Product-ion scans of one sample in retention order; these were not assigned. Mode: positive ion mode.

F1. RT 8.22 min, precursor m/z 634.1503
> 223.0634=9
> 225.0574=8
> 287.0063=9
> 299.0625=7
> 300.0613=7
> 301.0598=10
> 356.0703=8
> 357.0677=16
> 358.0677=13
> 634.1506=100

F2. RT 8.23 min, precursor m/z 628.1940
> 223.0636=64
> 225.0427=46
> 285.0094=60
> 299.0617=74
> 300.0617=20
> 355.0694=100
> 356.0706=33
> 357.0673=18
> 359.0276=34
> 371.1008=14

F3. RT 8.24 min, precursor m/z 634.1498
> 167.0554=18
> 223.0626=14
> 225.0611=13
> 287.0077=11
> 299.0602=13
> 300.0633=14
> 301.0603=13
> 357.0692=24
> 358.0692=18
> 634.1501=100

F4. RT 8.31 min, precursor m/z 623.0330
> 331.9568=12
> 393.9706=21
> 413.9778=16
> 455.9882=18
> 475.9944=22
> 477.9904=33
> 540.0073=100
> 541.0110=12
> 558.0165=36
> 623.0318=88

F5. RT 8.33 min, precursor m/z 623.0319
> 331.9528=13
> 393.9714=25
> 413.9790=12
> 415.9736=18
> 455.9871=21
> 475.9945=25
> 477.9886=39
> 540.0056=100
> 558.0157=39
> 623.0322=98

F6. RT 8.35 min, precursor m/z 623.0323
> 393.9703=21
> 413.9755=12
> 415.9711=14
> 455.9862=19
> 475.9941=23
> 477.9897=38
> 540.0060=95
> 541.0070=13
> 558.0148=36
> 623.0320=100

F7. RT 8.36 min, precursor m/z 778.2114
> 184.0735=72
> 223.0641=100
> 224.0633=25
> 225.0441=31
> 299.0616=82
> 355.0698=99
> 356.0677=28
> 359.0293=35
> 371.1027=30
> 429.0911=24

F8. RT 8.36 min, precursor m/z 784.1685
> 105.0691=1
> 184.0730=100
> 185.0771=7
> 225.0610=2
> 299.0594=1
> 301.0633=2
> 355.0678=1
> 357.0698=2
> 782.5632=1
> 784.1677=10

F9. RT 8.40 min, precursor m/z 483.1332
> 225.0410=22
> 227.0405=49
> 241.0905=21
> 257.0078=16
> 287.0082=25
> 299.0595=30
> 300.0634=20
> 301.0570=50
> 481.2646=16
> 483.1296=100

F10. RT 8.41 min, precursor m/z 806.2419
> 171.0074=1
> 189.0166=2
> 301.1405=14
> 302.1462=3
> 413.2656=100
> 414.2690=35
> 415.2705=6

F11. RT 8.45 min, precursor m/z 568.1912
> 167.0555=17
> 223.0631=37
> 225.0428=31
> 237.0790=100
> 238.0799=21
> 285.0101=31
> 299.0612=88
> 300.0616=22
> 355.0692=45
> 356.0709=16

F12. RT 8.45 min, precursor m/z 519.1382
> 149.0461=12
> 167.0553=37
> 225.0421=15
> 281.0518=14
> 283.0301=9
> 299.0615=100
> 300.0628=19
> 301.0625=8
> 344.9770=19
> 359.0289=10

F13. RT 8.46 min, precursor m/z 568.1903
> 167.0549=20
> 223.0630=38
> 225.0435=30
> 237.0792=93
> 238.0800=25
> 285.0082=33
> 299.0621=100
> 300.0609=28
> 355.0684=42
> 356.0708=20

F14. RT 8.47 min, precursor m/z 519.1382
> 167.0555=25
> 223.0639=30
> 225.0431=72
> 226.0439=10
> 281.0501=11
> 283.0329=7
> 299.0620=100
> 300.0627=19
> 301.0643=6
> 344.9768=14

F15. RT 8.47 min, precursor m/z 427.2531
> 137.1311=8
> 156.9608=11
> 161.1008=6
> 173.1305=4
> 174.9721=100
> 175.1183=4
> 175.9724=13
> 192.9831=10
> 411.3667=8
> 425.2863=5

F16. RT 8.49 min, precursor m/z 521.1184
> 167.0541=19
> 223.0630=57
> 225.0435=78
> 226.0439=24
> 227.0336=13
> 281.0496=18
> 283.0332=19
> 299.0618=100
> 300.0603=23
> 301.0557=24

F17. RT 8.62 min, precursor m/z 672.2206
> 149.0444=32
> 167.0547=100
> 225.0437=26
> 239.0944=30
> 240.0964=18
> 359.0297=20
> 360.0306=19
> 361.0246=34
> 418.9958=28
> 474.9985=22

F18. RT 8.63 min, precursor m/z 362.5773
> 207.0313=12
> 223.0621=30
> 225.0431=100
> 226.0434=17
> 241.0250=17
> 279.0459=11
> 288.0538=14
> 299.0620=15
> 315.0413=20
> 346.0409=12

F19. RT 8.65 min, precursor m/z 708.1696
> 223.0633=4
> 225.0585=3
> 299.0627=4
> 301.0594=5
> 355.0692=4
> 356.0699=5
> 357.0677=9
> 358.0691=5
> 361.0262=5
> 708.1691=100

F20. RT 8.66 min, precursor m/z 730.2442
> 167.0560=57
> 223.0626=60
> 225.0428=53
> 239.0950=49
> 299.0630=84
> 355.0719=98
> 356.0700=40
> 359.0301=100
> 360.0259=43
> 429.0894=37

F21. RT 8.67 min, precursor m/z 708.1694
> 223.0636=9
> 299.0623=8
> 300.0626=8
> 301.0602=11
> 355.0690=8
> 356.0703=10
> 357.0667=17
> 358.0688=11
> 361.0257=11
> 708.1694=100

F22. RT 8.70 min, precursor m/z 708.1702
> 287.0080=15
> 299.0598=10
> 300.0592=15
> 301.0532=12
> 355.0699=15
> 356.0699=13
> 357.0668=23
> 358.0726=12
> 361.0266=13
> 708.1716=100

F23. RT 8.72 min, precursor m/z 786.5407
> 167.0514=7
> 175.1360=6
> 184.0735=100
> 185.0765=5
> 186.1202=4
> 233.1772=9
> 239.0957=5
> 594.9299=5
> 784.5839=4
> 786.5419=13

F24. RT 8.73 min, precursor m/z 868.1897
> 167.0553=37
> 239.1025=23
> 298.0456=17
> 460.9568=16
> 591.2600=100
> 592.2103=20
> 592.2654=21
> 594.9308=17
> 595.9449=17
> 608.9869=20

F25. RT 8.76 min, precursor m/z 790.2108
> 167.0565=18
> 184.0744=100
> 201.1136=27
> 223.0642=18
> 313.2387=63
> 355.0706=22
> 415.0389=17
> 478.9702=15
> 535.3290=20
> 681.3781=23

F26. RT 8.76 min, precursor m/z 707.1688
> 167.0556=9
> 223.0643=11
> 285.0120=10
> 299.0604=15
> 355.0750=13
> 356.0719=24
> 357.0654=36
> 359.0279=15
> 361.0255=23
> 707.1688=100

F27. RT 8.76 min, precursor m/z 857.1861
> 223.0637=21
> 285.0102=11
> 299.0583=17
> 300.0636=15
> 301.0605=10
> 355.0694=35
> 356.0708=13
> 357.0669=23
> 359.0293=8
> 857.1870=100

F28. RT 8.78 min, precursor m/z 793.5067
> 129.0561=3
> 225.0446=3
> 267.9940=3
> 355.0733=6
> 356.0650=5
> 482.2884=5
> 535.3218=4
> 681.3865=4
> 682.3710=3
> 793.5062=100

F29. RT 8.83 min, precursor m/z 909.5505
> 537.2316=18
> 538.2231=13
> 555.2337=21
> 581.2128=28
> 587.2714=12
> 613.2442=13
> 631.2530=100
> 632.2538=30
> 633.2682=12
> 909.5428=50

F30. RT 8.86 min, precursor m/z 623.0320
> 331.9540=10
> 393.9711=22
> 413.9768=18
> 415.9719=14
> 455.9877=22
> 475.9922=25
> 477.9898=39
> 540.0067=85
> 558.0168=36
> 623.0317=100

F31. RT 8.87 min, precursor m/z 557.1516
> 207.0329=9
> 225.0433=14
> 226.0457=14
> 228.0394=8
> 285.0092=10
> 299.0650=11
> 300.0642=15
> 301.0594=20
> 358.0661=9
> 557.1536=100

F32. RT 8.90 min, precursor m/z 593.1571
> 167.0554=28
> 223.0626=25
> 225.0427=44
> 239.0943=48
> 285.0098=76
> 286.0103=18
> 299.0616=100
> 300.0611=19
> 355.0707=66
> 356.0699=22

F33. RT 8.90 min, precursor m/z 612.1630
> 223.0634=66
> 224.0649=13
> 225.0428=53
> 281.0507=13
> 285.0097=19
> 299.0617=100
> 300.0615=26
> 301.0602=12
> 355.0692=49
> 356.0700=19

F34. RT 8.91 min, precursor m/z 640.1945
> 223.0643=34
> 225.0415=29
> 237.0799=93
> 285.0104=51
> 299.0617=85
> 300.0614=22
> 303.0215=16
> 355.0695=100
> 356.0692=25
> 359.0274=33

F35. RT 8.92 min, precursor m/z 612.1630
> 223.0637=64
> 224.0644=12
> 225.0430=60
> 281.0514=17
> 285.0092=24
> 299.0621=100
> 300.0610=25
> 301.0587=16
> 355.0692=50
> 356.0670=16

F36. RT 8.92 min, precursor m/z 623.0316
> 393.9689=22
> 413.9771=14
> 415.9709=16
> 455.9887=17
> 475.9947=21
> 477.9882=39
> 540.0065=90
> 541.0125=13
> 558.0162=29
> 623.0330=100

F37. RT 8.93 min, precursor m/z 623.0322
> 393.9705=23
> 413.9759=14
> 415.9729=16
> 455.9872=21
> 475.9925=24
> 477.9895=49
> 540.0055=100
> 541.0084=14
> 558.0165=33
> 623.0318=97

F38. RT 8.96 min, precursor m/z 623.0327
> 331.9544=15
> 393.9693=28
> 413.9753=21
> 415.9706=20
> 455.9856=25
> 475.9939=20
> 477.9888=43
> 540.0063=100
> 558.0174=38
> 623.0313=91

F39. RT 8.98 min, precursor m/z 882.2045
> 167.0571=5
> 531.2409=14
> 548.2408=5
> 549.2490=8
> 559.2334=14
> 591.2596=100
> 594.9347=5
> 608.2654=16
> 609.2709=47
> 869.5593=7

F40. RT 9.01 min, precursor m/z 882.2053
> 167.0542=8
> 239.0954=4
> 531.2393=10
> 549.2487=8
> 559.2346=11
> 591.2601=100
> 594.9391=7
> 608.2630=19
> 609.2667=39
> 869.5574=8

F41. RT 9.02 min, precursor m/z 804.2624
> 167.0555=28
> 223.0634=32
> 225.0439=27
> 285.0114=28
> 299.0620=65
> 355.0707=100
> 356.0699=40
> 357.0669=25
> 359.0284=73
> 371.1007=33

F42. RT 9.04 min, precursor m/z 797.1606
> 167.0585=2
> 239.0940=5
> 299.0629=6
> 315.0420=2
> 353.0403=3
> 355.0742=4
> 359.0294=4
> 371.0522=8
> 372.0529=5
> 797.1605=100

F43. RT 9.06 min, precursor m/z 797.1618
> 148.0842=6
> 203.1774=10
> 299.0599=16
> 300.0647=6
> 359.0289=11
> 371.0519=9
> 702.2733=7
> 781.0120=6
> 795.5402=10
> 797.1608=100

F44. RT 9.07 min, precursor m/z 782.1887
> 223.0632=8
> 299.0617=12
> 300.0633=8
> 301.0600=12
> 355.0728=14
> 356.0731=11
> 357.0673=19
> 358.0661=7
> 361.0257=10
> 782.1884=100

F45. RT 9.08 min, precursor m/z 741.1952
> 149.0464=16
> 167.0558=42
> 225.0446=23
> 239.0961=46
> 285.0094=20
> 299.0620=100
> 300.0617=33
> 355.0691=21
> 359.0294=59
> 415.0369=18

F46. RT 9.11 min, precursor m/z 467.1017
> 109.1030=1
> 182.1583=1
> 225.0391=2
> 227.0356=2
> 344.9888=1
> 346.9866=1
> 361.0199=3
> 362.0268=2
> 465.2308=1
> 467.1005=100

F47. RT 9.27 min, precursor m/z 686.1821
> 223.0636=78
> 225.0434=45
> 285.0096=21
> 299.0616=100
> 300.0625=22
> 355.0695=85
> 356.0703=26
> 357.0685=15
> 359.0292=19
> 429.0877=17

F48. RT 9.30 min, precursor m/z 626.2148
> 223.0634=62
> 224.0647=14
> 225.0428=55
> 285.0095=62
> 299.0617=100
> 300.0628=22
> 355.0697=96
> 356.0698=36
> 357.0692=20
> 359.0287=44

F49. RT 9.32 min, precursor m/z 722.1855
> 237.0792=37
> 238.0790=18
> 239.0766=17
> 301.0587=16
> 355.0695=14
> 356.0714=18
> 357.0672=34
> 358.0692=16
> 361.0258=20
> 722.1844=100

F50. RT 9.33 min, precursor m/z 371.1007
> 149.0444=34
> 167.0563=83
> 181.0704=37
> 223.0616=53
> 225.0423=100
> 237.0798=93
> 241.0237=35
> 243.0007=41
> 255.0404=41
> 299.0603=43

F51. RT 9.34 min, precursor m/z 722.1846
> 168.0594=23
> 237.0792=44
> 239.0792=30
> 252.9494=37
> 299.0603=36
> 301.0611=23
> 355.0698=28
> 356.0730=31
> 358.0709=28
> 722.1894=100

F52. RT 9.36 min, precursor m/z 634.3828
> 234.9391=19
> 235.9392=3
> 236.9391=2
> 252.9495=100
> 253.9494=18
> 254.9469=11
> 276.9875=10
> 277.9884=3
> 278.9872=2
> 294.9985=2

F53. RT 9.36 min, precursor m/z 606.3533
> 234.9393=18
> 235.9394=2
> 236.9410=2
> 252.9500=100
> 253.9498=13
> 254.9480=10
> 276.9869=6
> 277.9829=2
> 294.9977=2
> 308.2938=1

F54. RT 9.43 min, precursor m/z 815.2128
> 167.0553=29
> 225.0430=24
> 239.0950=57
> 285.0100=28
> 299.0617=76
> 300.0628=18
> 355.0697=100
> 356.0703=33
> 357.0677=19
> 359.0286=32

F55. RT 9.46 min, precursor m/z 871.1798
> 167.0559=14
> 239.0926=18
> 299.0603=18
> 355.0612=11
> 356.0710=9
> 361.0327=9
> 418.9831=12
> 593.2582=9
> 869.5585=12
> 871.1811=100

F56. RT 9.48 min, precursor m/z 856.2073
> 223.0632=9
> 299.0600=9
> 301.0593=9
> 355.0699=20
> 356.0704=15
> 357.0680=18
> 358.0707=8
> 359.0268=10
> 361.0252=8
> 856.2071=100

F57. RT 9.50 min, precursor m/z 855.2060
> 299.0604=20
> 300.0629=14
> 301.0587=13
> 355.0715=31
> 356.0689=17
> 357.0675=22
> 359.0297=20
> 430.0883=10
> 431.0877=10
> 855.2028=100

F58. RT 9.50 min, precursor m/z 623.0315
> 252.9493=55
> 253.9507=16
> 393.9712=18
> 455.9832=18
> 475.9941=17
> 477.9918=35
> 540.0062=92
> 541.0089=17
> 558.0128=32
> 623.0311=100

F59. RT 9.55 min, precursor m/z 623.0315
> 351.9619=16
> 393.9691=29
> 413.9781=12
> 415.9700=23
> 455.9866=17
> 475.9943=28
> 477.9884=50
> 540.0057=91
> 558.0176=33
> 623.0286=100

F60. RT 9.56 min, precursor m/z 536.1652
> 149.0448=12
> 167.0556=39
> 239.0947=12
> 281.0513=17
> 299.0619=100
> 300.0623=24
> 301.0601=13
> 344.9761=20
> 359.0289=12
> 415.0374=14

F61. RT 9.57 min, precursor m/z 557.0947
> 110.0615=5
> 121.0336=6
> 140.0742=6
> 152.1023=7
> 221.1325=6
> 235.0135=8
> 251.1019=6
> 361.0267=6
> 374.0662=8
> 557.0932=100

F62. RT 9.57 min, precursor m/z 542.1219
> 167.0553=2
> 169.0536=2
> 299.0605=2
> 300.0640=3
> 301.0609=5
> 302.0583=3
> 303.0592=2
> 346.9740=1
> 347.9796=1
> 542.1207=100

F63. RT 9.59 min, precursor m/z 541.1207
> 149.0450=1
> 167.0550=4
> 169.0521=1
> 299.0624=4
> 300.0626=4
> 301.0596=8
> 302.0604=2
> 346.9762=2
> 417.0333=2
> 541.1200=100

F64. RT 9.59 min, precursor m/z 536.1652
> 149.0453=13
> 167.0555=40
> 239.0946=13
> 281.0514=15
> 299.0617=100
> 300.0622=25
> 301.0593=13
> 344.9767=19
> 359.0271=12
> 415.0368=15

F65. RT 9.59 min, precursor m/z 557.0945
> 127.0901=5
> 151.1082=4
> 264.2601=5
> 280.2626=6
> 282.2773=4
> 351.1467=5
> 375.1063=5
> 457.1091=4
> 528.0391=4
> 557.0939=100

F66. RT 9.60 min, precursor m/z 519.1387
> 149.0450=10
> 167.0554=42
> 225.0426=14
> 239.0938=10
> 281.0521=15
> 299.0619=100
> 300.0628=22
> 301.0615=11
> 344.9769=24
> 359.0284=9

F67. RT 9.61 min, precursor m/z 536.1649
> 149.0441=11
> 167.0554=40
> 239.0946=14
> 281.0515=16
> 299.0618=100
> 300.0620=26
> 301.0597=13
> 344.9766=22
> 359.0284=12
> 415.0365=11

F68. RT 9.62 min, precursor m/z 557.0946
> 112.1129=7
> 137.0872=6
> 144.0650=7
> 176.1458=7
> 193.1250=8
> 223.1346=6
> 246.1030=7
> 507.0559=6
> 554.3397=7
> 557.0940=100

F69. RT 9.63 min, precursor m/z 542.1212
> 167.0567=2
> 169.0511=1
> 283.0497=1
> 299.0606=2
> 300.0603=3
> 301.0606=6
> 302.0607=4
> 346.9713=2
> 418.0370=1
> 542.1214=100

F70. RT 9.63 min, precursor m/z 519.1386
> 149.0452=17
> 167.0547=65
> 225.0445=18
> 239.0938=14
> 281.0497=23
> 283.0341=11
> 299.0608=100
> 300.0624=41
> 301.0613=18
> 344.9792=28

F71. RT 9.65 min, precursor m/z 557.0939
> 226.2184=7
> 253.2641=7
> 254.2531=11
> 255.2491=6
> 271.2755=6
> 281.3004=7
> 282.2753=17
> 299.0615=5
> 351.0367=6
> 557.0927=100

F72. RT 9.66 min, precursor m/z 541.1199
> 167.0556=5
> 168.0560=3
> 283.0464=2
> 299.0608=5
> 300.0602=5
> 301.0589=9
> 302.0593=3
> 346.9742=4
> 417.0325=2
> 541.1208=100

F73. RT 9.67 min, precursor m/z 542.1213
> 167.0560=6
> 169.0582=2
> 299.0606=4
> 300.0663=4
> 301.0598=6
> 302.0637=5
> 346.9766=3
> 347.9769=2
> 539.2758=2
> 542.1227=100

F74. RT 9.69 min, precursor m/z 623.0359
> 331.9556=14
> 351.9571=16
> 393.9734=19
> 415.9711=14
> 455.9880=17
> 475.9912=14
> 477.9871=40
> 540.0060=88
> 558.0187=26
> 623.0305=100

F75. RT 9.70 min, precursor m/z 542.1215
> 167.0581=5
> 169.0532=3
> 283.0470=3
> 284.0290=3
> 300.0620=9
> 301.0558=9
> 302.0617=6
> 303.0620=7
> 346.9846=3
> 542.1227=100

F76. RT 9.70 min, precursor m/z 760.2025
> 223.0630=63
> 225.0430=39
> 285.0106=29
> 299.0629=77
> 355.0689=100
> 356.0688=30
> 357.0648=22
> 359.0282=25
> 371.1021=24
> 429.0867=21

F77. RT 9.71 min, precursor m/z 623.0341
> 290.9265=12
> 331.9491=14
> 393.9695=23
> 413.9797=14
> 455.9882=26
> 475.9906=21
> 477.9924=37
> 540.0076=100
> 558.0159=36
> 623.0309=94

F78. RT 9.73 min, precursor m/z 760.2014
> 223.0634=57
> 225.0434=26
> 285.0096=25
> 299.0618=76
> 300.0619=20
> 355.0698=100
> 356.0704=28
> 357.0677=17
> 359.0282=20
> 371.1010=24

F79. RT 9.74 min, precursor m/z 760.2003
> 223.0636=66
> 225.0436=32
> 285.0091=26
> 299.0617=77
> 300.0624=20
> 355.0701=100
> 356.0701=31
> 357.0676=18
> 359.0284=18
> 371.1014=24

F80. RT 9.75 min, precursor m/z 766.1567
> 223.0636=19
> 225.0580=12
> 299.0623=20
> 300.0634=12
> 301.0610=19
> 355.0706=16
> 356.0709=12
> 357.0674=22
> 358.0685=12
> 766.1559=100

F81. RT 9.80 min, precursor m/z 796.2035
> 167.0534=15
> 237.0797=39
> 239.0799=30
> 299.0637=26
> 301.0590=17
> 355.0741=20
> 356.0703=17
> 357.0684=21
> 359.0269=17
> 796.2054=100

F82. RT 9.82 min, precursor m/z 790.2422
> 223.0651=30
> 237.0786=55
> 281.0478=25
> 299.0600=100
> 355.0711=82
> 356.0695=48
> 357.0656=26
> 359.0307=48
> 371.1010=38
> 429.0942=25

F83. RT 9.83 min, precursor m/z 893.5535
> 538.2340=2
> 539.2415=100
> 540.2449=35
> 541.2458=7
> 583.2364=3
> 593.2725=1
> 614.2487=2
> 615.2563=19
> 616.2593=5
> 893.5515=14

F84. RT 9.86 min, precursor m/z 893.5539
> 538.2304=2
> 539.2411=100
> 540.2441=37
> 541.2454=5
> 583.2310=3
> 614.2480=3
> 615.2567=18
> 616.2596=7
> 617.2671=2
> 893.5538=16

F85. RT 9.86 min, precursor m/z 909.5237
> 167.0551=27
> 539.2472=25
> 555.2069=50
> 556.2180=24
> 571.1970=74
> 572.2007=26
> 599.1934=100
> 631.2226=86
> 632.2277=27
> 909.5262=60

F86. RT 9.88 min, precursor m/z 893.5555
> 167.0557=9
> 225.0438=9
> 239.0953=15
> 299.0616=10
> 355.0704=12
> 359.0289=15
> 539.2414=100
> 540.2454=36
> 615.2579=19
> 893.5568=15

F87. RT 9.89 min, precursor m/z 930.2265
> 299.0620=17
> 355.0708=34
> 356.0711=28
> 357.0684=34
> 358.0690=13
> 359.0284=17
> 361.0265=15
> 373.0985=15
> 431.0858=14
> 930.2263=100

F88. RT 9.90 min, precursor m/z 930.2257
> 299.0625=20
> 355.0700=39
> 356.0703=32
> 357.0679=37
> 359.0298=17
> 360.0292=13
> 361.0266=15
> 371.1011=13
> 431.0867=13
> 930.2254=100

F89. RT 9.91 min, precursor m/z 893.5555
> 167.0559=6
> 239.0945=8
> 299.0611=7
> 355.0682=7
> 359.0287=9
> 539.2413=100
> 540.2447=32
> 615.2566=18
> 616.2586=7
> 893.5570=13

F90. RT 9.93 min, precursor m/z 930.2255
> 299.0628=51
> 300.0649=33
> 355.0718=100
> 356.0702=75
> 357.0672=64
> 359.0330=41
> 360.0269=35
> 361.0253=28
> 431.0885=26
> 930.2258=100

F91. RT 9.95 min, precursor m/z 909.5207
> 555.2200=25
> 571.2001=100
> 572.2051=25
> 599.1960=80
> 600.2019=17
> 617.2066=20
> 631.2229=61
> 632.2321=25
> 649.2300=18
> 909.5270=37

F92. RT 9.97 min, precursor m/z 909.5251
> 555.2227=29
> 571.2021=84
> 572.2035=54
> 599.1993=100
> 600.1981=30
> 617.1994=24
> 630.2194=15
> 631.2297=85
> 632.2265=34
> 909.5292=48

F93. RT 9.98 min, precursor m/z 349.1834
> 107.0500=6
> 111.0819=7
> 188.9394=5
> 196.0501=5
> 267.1655=6
> 304.9967=6
> 305.1276=5
> 347.1655=9
> 347.1978=10
> 349.1838=100

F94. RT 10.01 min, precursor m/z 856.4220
> 372.8827=100
> 390.8931=39
> 392.8988=18
> 396.9199=54
> 397.9164=22
> 414.9296=81
> 415.9279=23
> 416.9314=27
> 438.9684=32
> 456.9771=44

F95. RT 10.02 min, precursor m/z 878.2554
> 167.0555=100
> 239.0952=95
> 299.0620=42
> 475.0039=35
> 594.2735=47
> 595.2830=42
> 596.2824=40
> 637.0915=35
> 874.5884=53
> 875.5888=40

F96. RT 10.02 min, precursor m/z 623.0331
> 393.9793=16
> 413.9758=26
> 415.9724=24
> 455.9828=21
> 475.9947=36
> 477.9958=43
> 540.0081=100
> 541.0137=22
> 558.0226=34
> 623.0308=89

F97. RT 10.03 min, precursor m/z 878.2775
> 167.0558=100
> 225.0421=25
> 239.0960=94
> 299.0606=45
> 355.0671=34
> 415.0391=32
> 460.9510=25
> 475.0047=25
> 478.9615=30
> 549.0181=39

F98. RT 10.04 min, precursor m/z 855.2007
> 167.0542=33
> 225.0428=20
> 239.0956=35
> 240.0928=18
> 300.0598=12
> 416.0350=10
> 462.9547=13
> 475.9965=11
> 551.0189=11
> 855.2048=100

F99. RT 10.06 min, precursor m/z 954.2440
> 167.0553=100
> 225.0421=23
> 239.0958=61
> 240.0910=25
> 299.0622=26
> 594.9377=31
> 595.9341=35
> 608.9855=25
> 683.0102=43
> 684.0051=22

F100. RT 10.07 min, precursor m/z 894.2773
> 167.0527=13
> 225.0409=9
> 239.0957=18
> 299.0585=10
> 539.2429=100
> 540.2491=40
> 541.2497=15
> 615.2579=17
> 616.2521=7
> 623.0547=7

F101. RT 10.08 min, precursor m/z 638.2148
> 221.0874=38
> 239.0940=70
> 240.1131=22
> 241.0919=21
> 281.0495=24
> 285.0055=62
> 286.0120=27
> 355.0695=100
> 356.0700=70
> 418.9945=26

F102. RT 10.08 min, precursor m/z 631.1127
> 629.3176=1
> 631.1127=100

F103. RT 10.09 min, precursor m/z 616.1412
> 167.0554=7
> 239.0945=11
> 241.0927=9
> 287.0077=12
> 301.0596=11
> 356.0703=13
> 357.0678=23
> 358.0677=16
> 359.0663=9
> 616.1391=100

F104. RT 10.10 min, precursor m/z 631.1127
> 631.1124=100

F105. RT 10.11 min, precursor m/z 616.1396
> 239.0950=11
> 240.0953=10
> 241.0923=12
> 287.0070=15
> 301.0589=14
> 356.0700=14
> 357.0676=28
> 358.0672=21
> 359.0650=10
> 616.1384=100

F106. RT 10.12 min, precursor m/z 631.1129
> 631.1119=100

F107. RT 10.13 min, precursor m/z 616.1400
> 167.0562=16
> 239.0953=20
> 241.0930=22
> 287.0076=21
> 301.0605=22
> 356.0703=22
> 357.0677=39
> 358.0687=33
> 359.0662=17
> 616.1392=100

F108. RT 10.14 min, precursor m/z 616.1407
> 167.0552=45
> 239.0949=56
> 241.0925=56
> 287.0075=54
> 300.0637=38
> 301.0587=54
> 356.0690=42
> 357.0677=95
> 358.0679=61
> 616.1402=100

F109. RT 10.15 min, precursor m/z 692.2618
> 97.1022=5
> 100.1119=100
> 101.1143=7
> 181.1017=4
> 221.1009=4
> 313.2717=4
> 409.2355=5
> 503.0456=4
> 673.5472=19
> 674.5527=15

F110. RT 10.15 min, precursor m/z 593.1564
> 167.0553=56
> 239.0939=41
> 240.0980=27
> 266.9983=25
> 285.0092=100
> 287.0114=30
> 299.0629=74
> 303.0182=24
> 355.0698=52
> 356.0692=26

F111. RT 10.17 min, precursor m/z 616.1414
> 167.0556=45
> 239.0953=53
> 240.0948=43
> 241.0930=47
> 287.0063=45
> 301.0603=61
> 356.0713=49
> 357.0677=100
> 358.0685=77
> 616.1414=52

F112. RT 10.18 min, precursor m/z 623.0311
> 237.0810=48
> 238.0809=28
> 311.9505=14
> 393.9675=24
> 415.9647=19
> 455.9930=19
> 477.9936=38
> 540.0065=84
> 558.0087=18
> 623.0303=100

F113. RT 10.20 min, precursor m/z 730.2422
> 181.0713=2
> 223.0646=2
> 225.0442=2
> 237.0788=100
> 238.0792=18
> 239.0762=10
> 240.0782=1
> 299.0592=2
> 311.0955=4
> 312.1027=1

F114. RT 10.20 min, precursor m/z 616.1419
> 167.0559=54
> 239.0945=65
> 240.0957=57
> 241.0925=72
> 287.0084=53
> 301.0573=62
> 356.0708=69
> 357.0685=100
> 358.0692=95
> 359.0638=60

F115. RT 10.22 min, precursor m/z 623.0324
> 351.9550=13
> 413.9731=25
> 415.9669=13
> 455.9845=23
> 475.9917=22
> 477.9882=43
> 540.0085=98
> 558.0156=23
> 621.5002=11
> 623.0280=100

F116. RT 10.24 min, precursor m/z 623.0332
> 331.9555=17
> 393.9714=27
> 415.9730=14
> 455.9854=22
> 475.9945=16
> 477.9911=44
> 540.0076=100
> 558.0161=24
> 621.4214=35
> 623.0306=69

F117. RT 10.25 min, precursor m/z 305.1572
> 101.9487=3
> 109.1030=3
> 189.0459=4
> 212.2309=6
> 257.0651=4
> 275.1869=5
> 303.1404=12
> 303.1764=48
> 303.2503=3
> 305.1565=100

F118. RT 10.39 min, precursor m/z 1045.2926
> 149.0448=23
> 167.0565=68
> 221.0844=24
> 225.0415=18
> 239.0960=100
> 299.0612=34
> 534.9703=24
> 594.9386=21
> 668.9551=24
> 683.0164=19

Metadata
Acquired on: maXis
Run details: run type: blank; method: C18 reversed phase LC, maXis Q-TOF, ESI positive
Dataset: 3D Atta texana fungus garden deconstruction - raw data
